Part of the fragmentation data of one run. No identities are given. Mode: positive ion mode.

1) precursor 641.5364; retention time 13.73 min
106.0499;0.127
145.0337;0.032
145.0610;0.422
163.0717;0.075
219.2076;0.077
237.2221;1.000
238.2256;0.187
266.2484;0.449
267.2527;0.098
294.2435;0.382
295.2444;0.094
312.2507;0.210
313.2584;0.039
381.2743;0.144
382.2786;0.045
399.2852;0.168
400.2911;0.051
623.4890;0.042

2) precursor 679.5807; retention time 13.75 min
95.0490;0.092
95.0861;0.102
107.0496;0.062
113.0595;0.334
121.1016;0.112
133.1029;0.094
135.1177;0.128
163.1513;0.091
171.1175;0.079
205.1600;0.190
219.2126;0.191
223.1718;0.110
245.2326;0.069
283.2428;0.099
301.2548;1.000
302.2553;0.204
319.2649;0.367
320.2627;0.078

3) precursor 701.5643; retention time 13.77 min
323.2586;0.049
401.2699;1.000
402.2730;0.214
403.2744;0.033
599.5070;0.022
699.5097;0.024

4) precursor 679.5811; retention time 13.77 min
95.0484;0.090
107.0481;0.077
113.0587;0.351
121.1005;0.082
133.1010;0.069
135.1151;0.100
145.1016;0.063
147.1167;0.063
161.1326;0.066
175.1478;0.056
205.1578;0.113
219.2119;0.153
223.1705;0.093
245.2276;0.102
283.2440;0.108
301.2528;1.000
302.2574;0.199
319.2642;0.239

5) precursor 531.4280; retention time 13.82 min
149.0965;0.100
164.0829;0.181
165.0913;1.000
166.0971;0.073
205.1204;0.081
238.2523;0.030
239.2549;0.036
256.2640;0.045
265.1057;0.328
266.1087;0.037
430.3322;0.024
430.3805;0.276
431.3858;0.131
432.3982;0.027

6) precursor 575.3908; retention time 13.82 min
144.9872;0.047
209.0157;0.036
209.0565;0.443
210.0598;0.073
227.0650;0.051
277.2497;0.046
295.1469;0.041
475.2907;0.084
475.3507;1.000
476.2960;0.059
476.3563;0.344
477.3623;0.078
493.3552;0.056
575.3989;0.078

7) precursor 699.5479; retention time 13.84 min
321.2401;0.569
322.2441;0.092
401.2666;1.000
402.2695;0.262
403.2739;0.033
597.4842;0.059
641.5125;0.022
697.4983;0.045

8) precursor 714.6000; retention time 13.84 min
158.0819;0.076
175.1451;0.122
189.1643;0.068
201.1652;0.108
211.1516;0.088
215.1814;0.099
217.1943;0.075
229.1579;0.114
230.1657;0.068
245.1867;0.081
266.1931;0.070
278.1716;0.100
306.2093;0.078
321.2566;0.148
322.2633;0.080
339.2686;0.392
414.3012;1.000
415.2987;0.289

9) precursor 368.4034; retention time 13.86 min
85.0287;0.096
102.0926;0.186
130.1576;0.357
131.1619;0.130
144.1358;0.097
256.2685;0.357
284.2975;0.119
309.1740;0.085
312.3268;1.000
313.3250;0.122

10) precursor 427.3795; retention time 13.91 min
121.0993;0.062
135.0790;0.065
137.0960;0.138
149.1004;0.199
151.0649;0.055
164.0843;0.111
165.0922;1.000
166.0978;0.182
175.1123;0.056
177.0913;0.128
179.1094;0.057
191.1054;0.115
204.1098;0.053
205.1211;0.222
219.1412;0.065
237.1146;0.076
289.2141;0.062
359.2918;0.065

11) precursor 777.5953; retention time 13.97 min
156.0652;0.071
223.0648;0.061
302.2507;0.067
401.2654;1.000
402.2701;0.164
775.5455;0.076

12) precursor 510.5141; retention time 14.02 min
135.1164;0.038
196.2048;0.123
197.2115;0.071
208.2061;1.000
209.2126;0.115
222.2203;0.044
225.2393;0.038
226.2191;0.081
236.2362;0.646
237.2415;0.092
254.2431;0.066
256.2647;0.044
264.2663;0.193
265.2777;0.045
282.2800;0.075
283.2631;0.066
284.2497;0.036
354.8098;0.044

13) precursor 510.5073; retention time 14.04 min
196.2064;0.163
208.2062;1.000
209.2106;0.173
224.2331;0.023
226.2155;0.154
236.2363;0.194
237.2400;0.061
254.2489;0.031
264.2682;0.082
265.2710;0.022

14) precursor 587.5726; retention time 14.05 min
289.1452;0.115
475.9891;0.170
499.2173;0.108
558.0219;1.000
559.0134;0.131
586.0649;0.183

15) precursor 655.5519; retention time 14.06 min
106.0499;0.337
145.0608;0.799
149.1294;0.131
163.0729;0.227
163.1491;0.124
233.2236;0.513
251.2379;0.401
252.2416;0.164
280.2620;0.715
281.2676;0.169
298.2769;0.172
308.2594;1.000
309.2619;0.191
326.2722;0.348
330.2617;0.137
395.2907;0.436
396.2912;0.127
413.3019;0.364

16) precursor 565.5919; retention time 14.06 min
281.2966;0.130
282.2800;1.000
283.2821;0.204
299.3069;0.160
300.3144;0.033
309.3254;0.147
310.3123;0.936
311.3138;0.155
312.3151;0.040
327.3395;0.134
328.3412;0.030

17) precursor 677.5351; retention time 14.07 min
81.0701;0.063
128.0299;0.155
301.2584;0.080
348.2536;0.187
349.2514;0.063
377.2748;0.090
378.2764;0.077
417.2730;0.204
435.2820;1.000
436.2865;0.288
544.4796;0.059
572.4645;0.205
590.4789;0.923
591.4783;0.195
592.4858;0.070
659.4963;0.201
660.4898;0.126
674.4835;0.078

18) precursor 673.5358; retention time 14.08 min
145.0616;0.123
185.1319;0.075
233.2296;0.089
251.2513;0.069
280.2634;0.240
308.2407;0.097
308.2655;0.120
319.2241;0.374
348.2597;0.120
377.2671;1.000
378.2680;0.135
395.2901;0.107
417.2640;0.095
435.1971;0.068
435.2860;0.329
590.4778;0.245
659.4767;0.148
671.3809;0.092

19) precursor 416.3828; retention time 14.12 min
109.0956;0.025
119.0858;0.109
122.0704;0.021
123.0785;0.092
124.0851;0.045
135.0778;0.021
148.0892;0.023
150.0673;0.201
151.0746;1.000
152.0792;0.147
161.0950;0.022
163.0748;0.030
164.0856;0.038
174.1039;0.020
177.0899;0.096
178.0924;0.023
191.1067;0.223
192.1075;0.061

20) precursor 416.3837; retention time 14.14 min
122.0719;0.034
123.0813;0.047
150.0679;0.208
151.0756;1.000
152.0798;0.134
177.0900;0.060
191.1064;0.266
192.1093;0.042
205.1212;0.020

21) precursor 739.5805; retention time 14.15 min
121.1014;0.039
149.0944;0.039
193.1940;0.037
207.1733;0.037
293.0964;0.036
361.2737;0.049
461.2296;0.075
461.2834;1.000
462.2892;0.262
463.3013;0.038
568.4845;0.035
637.5217;0.103
638.5178;0.115
679.5352;0.060
737.5491;0.065

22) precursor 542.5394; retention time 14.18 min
109.1011;0.056
240.2662;0.147
251.0007;0.060
252.2702;1.000
253.2745;0.157
256.2591;0.138
270.2781;0.734
271.2843;0.130
272.2576;0.104
283.2715;0.070
284.2667;0.060
284.2956;0.060
311.3007;0.064
506.5003;0.071
524.5024;0.582
525.5034;0.207
526.5109;0.050
540.5303;0.099

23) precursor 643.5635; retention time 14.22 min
165.0934;0.050
321.2454;0.138
322.2390;0.104
323.2541;0.241
334.2341;0.059
343.2549;0.052
365.2660;0.193
641.5110;1.000

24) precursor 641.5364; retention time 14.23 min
95.0845;0.164
107.0878;0.106
121.0982;0.107
179.1111;0.109
199.1478;0.108
321.2397;1.000
323.2498;0.150
365.2577;0.147
639.4815;0.195

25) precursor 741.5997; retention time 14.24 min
151.1093;0.268
165.0867;0.240
401.2643;0.260
639.5325;0.821
640.5332;0.331
739.5372;1.000

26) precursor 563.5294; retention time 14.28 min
77.0417;0.036
95.0517;0.043
95.0869;0.033
281.2952;0.171
282.2807;0.738
283.2792;0.144
299.3054;0.142
307.2423;0.032
309.3310;0.211
310.3102;1.000
311.3053;0.041
327.3396;0.053
561.4262;0.033

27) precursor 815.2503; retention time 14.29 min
149.0473;0.112
167.0536;0.469
221.0830;0.117
225.0393;0.180
239.0940;0.684
281.0545;0.151
285.0085;0.213
299.0611;0.635
300.0584;0.180
301.0627;0.103
303.0195;0.092
355.0679;1.000
356.0699;0.194
357.0697;0.143
359.0303;0.353
415.0375;0.131
417.0378;0.096
418.9823;0.149

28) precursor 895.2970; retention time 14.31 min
167.0555;0.147
223.0614;0.233
225.0436;0.183
239.0906;0.162
285.0086;0.200
299.0626;0.554
300.0641;0.160
355.0696;1.000
356.0694;0.354
357.0674;0.166
359.0296;0.334
360.0316;0.123
361.0295;0.130
371.0986;0.231
373.0844;0.177
415.0464;0.080
429.0873;0.163
430.0865;0.107

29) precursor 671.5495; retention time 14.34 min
95.0487;0.116
113.0613;0.159
141.1318;0.092
163.1508;0.089
277.2527;1.000
278.2539;0.378
295.2628;0.420
296.2684;0.153
309.2408;0.225
321.2410;0.350
377.2710;0.545
611.4943;0.163
613.4791;0.176
615.5066;0.078
669.5166;0.110

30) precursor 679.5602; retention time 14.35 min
113.0585;0.080
303.2665;0.187
321.2437;0.138
321.2821;0.118
322.2411;0.150
322.2850;0.063
323.2563;0.116
377.2668;1.000
378.2716;0.400
379.2766;0.140
401.2698;0.911
402.2679;0.183
403.2805;0.343
404.2855;0.080
575.4943;0.088
676.5092;0.108
677.4122;0.066
677.5331;0.624

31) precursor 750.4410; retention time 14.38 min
91.0534;0.027
133.9784;0.027
347.2606;0.038
693.3352;0.028
693.3702;0.038
709.2418;0.033
709.2799;0.028
709.3786;1.000
710.3844;0.559
711.3829;0.440
712.3933;0.135

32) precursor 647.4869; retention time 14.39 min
147.1150;0.398
222.1166;0.267
291.1161;0.617
292.1219;0.291
347.1795;1.000
385.2242;0.504
410.1395;0.240
441.2984;0.905
442.3064;0.439
591.3917;0.273

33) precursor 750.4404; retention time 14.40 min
365.2087;0.024
456.8350;0.054
488.3358;0.022
693.3398;0.021
694.3507;0.026
695.2881;0.020
695.3506;0.029
709.2566;0.023
709.3011;0.048
709.3791;1.000
710.2924;0.026
710.3809;0.503
711.2692;0.023
711.3784;0.556
712.3868;0.130
713.3954;0.047

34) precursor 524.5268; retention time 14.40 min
190.9035;0.027
236.2378;0.028
242.2545;0.022
252.2696;0.146
253.2724;0.036
254.2697;0.022
264.2101;0.026
264.2679;1.000
265.2696;0.204
266.2747;0.022
282.2803;0.161
507.4953;0.021

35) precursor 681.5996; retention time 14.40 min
95.0810;0.072
113.0605;0.394
119.0867;0.065
121.1019;0.143
131.0887;0.081
135.1137;0.080
145.1044;0.115
173.1323;0.063
225.1823;0.108
239.2024;0.109
247.2448;0.068
285.2567;0.086
303.2701;1.000
304.2683;0.221
321.2802;0.346
403.2890;0.062
679.4782;0.104
679.5260;0.074

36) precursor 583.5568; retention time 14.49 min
81.0637;0.099
97.0978;0.104
121.1031;0.125
135.1180;0.198
137.1316;0.128
139.1126;0.223
149.1337;0.217
153.1248;0.114
163.1469;0.145
167.1425;0.141
177.1651;0.223
191.1832;0.119
247.2406;0.529
248.2517;0.113
265.2523;1.000
266.2592;0.217
283.2624;0.150
558.0170;0.372

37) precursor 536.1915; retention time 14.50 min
149.0426;0.145
167.0559;0.335
168.0616;0.062
223.0671;0.199
239.0997;0.122
262.2691;0.082
281.0490;0.109
282.0558;0.065
282.2805;0.388
283.0311;0.071
299.0629;1.000
300.0643;0.229
301.0640;0.089
344.9718;0.095
345.9696;0.081
359.0301;0.061
415.0380;0.086
416.0331;0.064

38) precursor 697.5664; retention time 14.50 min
147.1115;0.195
171.1068;0.185
197.0805;0.216
201.1666;0.264
263.2465;0.237
298.2213;0.240
335.2544;1.000
336.2645;0.211
339.2354;0.185
417.2597;0.283
637.5176;0.349
695.5198;0.741

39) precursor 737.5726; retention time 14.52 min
375.2512;1.000
445.2939;0.421

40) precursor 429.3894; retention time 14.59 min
137.0970;0.072
139.0758;0.076
149.0972;0.041
159.1219;0.050
163.1119;0.144
164.0824;0.077
164.1158;0.055
165.0913;1.000
166.0949;0.116
175.1129;0.056
177.0913;0.143
177.1239;0.034
187.1124;0.062
191.1042;0.156
205.1223;0.187
219.1340;0.105
289.2176;0.034
383.3564;0.036

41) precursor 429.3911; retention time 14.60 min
136.0902;0.033
137.0956;0.073
149.0961;0.069
163.1135;0.129
164.0843;0.146
165.0912;1.000
166.0949;0.106
175.1121;0.047
176.0815;0.030
177.0920;0.164
177.1287;0.043
187.1097;0.041
191.1062;0.145
201.1278;0.044
205.1213;0.186
219.1369;0.090
233.1546;0.046
247.1694;0.032

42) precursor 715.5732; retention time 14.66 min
399.2081;0.121
437.2874;1.000
438.2889;0.342
655.4795;0.211
655.5194;0.268
713.5180;0.268

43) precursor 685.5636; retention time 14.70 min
115.0517;0.156
133.0834;0.148
145.0946;0.161
203.0230;0.204
323.2520;0.710
335.1639;0.159
349.1883;0.179
385.2742;0.330
403.2857;0.186
404.2823;0.372
682.5560;1.000
683.5462;0.601

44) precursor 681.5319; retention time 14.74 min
95.0870;0.123
149.1342;0.067
209.1836;0.067
215.1782;0.075
285.2540;0.078
303.2388;0.097
303.2701;0.122
304.2747;0.084
321.2457;0.253
323.2564;0.221
385.2613;0.082
401.2647;1.000
402.2632;0.225
403.2771;0.076
621.4797;0.248
622.4771;0.084
623.4991;0.108
625.5151;0.091

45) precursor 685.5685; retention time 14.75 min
133.0992;0.046
215.1781;0.046
303.2730;0.035
321.2389;0.502
322.2426;0.074
323.2557;0.385
324.2583;0.063
385.2728;0.208
386.2691;0.057
401.2762;0.099
402.2747;0.081
403.2761;0.039
622.0234;0.034
623.5028;0.071
625.5132;0.149
626.5188;0.045
682.5052;0.076
683.5209;1.000

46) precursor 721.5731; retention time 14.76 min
115.9606;0.115
359.2569;0.251
373.2256;0.139
445.2942;1.000
446.2988;0.197
655.4822;0.317
656.4988;0.096
662.5099;0.109
718.5862;0.092

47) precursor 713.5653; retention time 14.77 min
147.1170;0.206
199.0638;0.218
303.2691;0.194
337.1655;0.261
351.2530;0.861
352.2504;0.208
373.2420;0.315
375.1935;0.355
411.1726;0.218
653.5141;1.000
654.5156;0.201
655.5161;0.375

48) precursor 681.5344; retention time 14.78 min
113.0600;0.025
125.0187;0.051
321.2372;0.028
401.2664;1.000
402.2699;0.278
403.2752;0.030
579.4752;0.034

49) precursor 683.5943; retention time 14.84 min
81.0654;0.036
215.1445;0.036
235.1368;0.034
262.9964;0.032
401.2196;0.093
401.2684;1.000
402.2734;0.299
403.2838;0.060
404.2818;0.032
621.4876;0.042
622.4765;0.037
681.5078;0.689

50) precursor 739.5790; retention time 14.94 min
377.2694;1.000
737.4758;0.461
737.5844;0.441

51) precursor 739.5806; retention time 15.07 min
197.1201;0.151
377.2656;1.000
378.2666;0.407
401.2678;0.188
404.2860;0.157
669.5062;0.273
679.5325;0.301
680.5427;0.171
737.5338;0.320

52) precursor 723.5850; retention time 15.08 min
137.0955;0.033
361.2703;0.292
362.2734;0.068
367.1827;0.021
445.1974;0.033
445.2962;1.000
446.2955;0.311
447.2998;0.052
663.5212;0.047
664.5281;0.033
685.4183;0.027
721.5353;0.075

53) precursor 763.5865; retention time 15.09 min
184.0766;0.357
401.2677;1.000
402.2722;0.590
403.2682;0.943

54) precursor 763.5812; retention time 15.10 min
125.0184;0.259
401.2632;1.000
402.2629;0.222
403.2724;0.272
703.5211;0.336
704.5477;0.230

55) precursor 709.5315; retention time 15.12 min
335.2554;0.041
359.2061;0.040
359.2568;0.512
360.2563;0.170
361.2661;0.042
405.2996;0.043
453.2270;0.037
641.4109;0.063
641.5108;1.000
642.5109;0.401
643.5127;0.140

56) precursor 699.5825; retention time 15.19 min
337.2685;0.564
571.4119;0.413
639.5364;1.000
641.5176;0.518
697.5348;0.917

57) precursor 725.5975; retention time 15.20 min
223.0983;0.391
325.1595;0.416
363.2951;0.762
655.4689;0.442
665.5230;0.508
685.4345;1.000
685.4697;0.716
723.5578;0.772

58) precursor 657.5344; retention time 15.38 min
125.0217;0.025
185.0527;0.025
277.2511;0.024
295.2643;0.034
375.2494;0.310
376.2535;0.075
377.2682;1.000
378.2672;0.134
379.2771;0.028
401.2674;0.057
404.2902;0.039
555.4725;0.036

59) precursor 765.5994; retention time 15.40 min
403.2820;1.000
699.5463;0.304
700.5656;0.212
705.5515;0.540

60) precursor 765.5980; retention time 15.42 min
123.0257;0.115
261.0116;0.113
403.2832;1.000
404.2867;0.297
683.5193;0.172
699.5558;0.170
705.5426;0.352
706.5410;0.191

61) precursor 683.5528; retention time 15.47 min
125.0220;0.061
401.1945;0.034
401.2667;1.000
402.2690;0.334
403.2762;0.204
404.2788;0.050

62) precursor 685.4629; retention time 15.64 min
165.0951;0.282
266.0991;0.340
401.2254;0.332
401.2643;1.000
402.2674;0.376
403.2860;0.386
683.5297;0.863

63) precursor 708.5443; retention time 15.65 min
134.9819;0.074
165.0463;0.054
265.1714;0.053
439.2045;0.209
495.1937;0.096
495.2627;0.808
496.2690;0.234
497.2659;0.098
551.3265;1.000
552.3318;0.223
553.3240;0.093
597.5223;0.058
607.3958;0.552
608.3945;0.189
663.3555;0.062
663.4514;0.396
664.4509;0.189

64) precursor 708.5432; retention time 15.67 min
383.1345;0.047
439.2009;0.189
440.2057;0.088
441.1977;0.021
495.2653;1.000
496.2726;0.264
497.2707;0.057
551.2240;0.033
551.3273;0.998
552.3326;0.347
553.3331;0.069
607.3911;0.810
608.3955;0.328
609.3877;0.051
663.4523;0.407
664.4541;0.194
665.4484;0.030

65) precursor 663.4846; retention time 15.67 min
383.1282;0.089
439.2018;0.548
440.2039;0.181
495.1784;0.051
495.2687;1.000
496.2651;0.401
497.2748;0.089
551.3242;0.669
552.3280;0.181
553.3409;0.118
607.3929;0.289
608.3994;0.116

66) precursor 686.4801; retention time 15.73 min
685.4348;1.000
686.4384;0.431

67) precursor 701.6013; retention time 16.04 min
701.5673;1.000

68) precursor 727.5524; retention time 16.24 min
125.0198;0.067
377.2672;0.800
378.2542;0.095
437.1967;0.053
659.5176;1.000
660.5227;0.229
685.4337;0.114

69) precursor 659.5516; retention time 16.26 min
125.0224;0.112
377.2666;1.000
378.2664;0.256
379.2700;0.033

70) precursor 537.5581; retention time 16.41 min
95.0857;0.040
256.2565;0.101
257.2686;0.029
281.3034;0.072
282.2780;1.000
283.2842;0.221
284.2929;0.092
297.1273;0.027
299.3085;0.110
300.3033;0.074
311.2943;0.101
467.2066;0.029
535.2626;0.029

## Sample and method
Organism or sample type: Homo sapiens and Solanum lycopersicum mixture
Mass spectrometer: maXis
Serum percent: 0
Extract: 70/30 methanol/water, SPE Oasis HLB
Material: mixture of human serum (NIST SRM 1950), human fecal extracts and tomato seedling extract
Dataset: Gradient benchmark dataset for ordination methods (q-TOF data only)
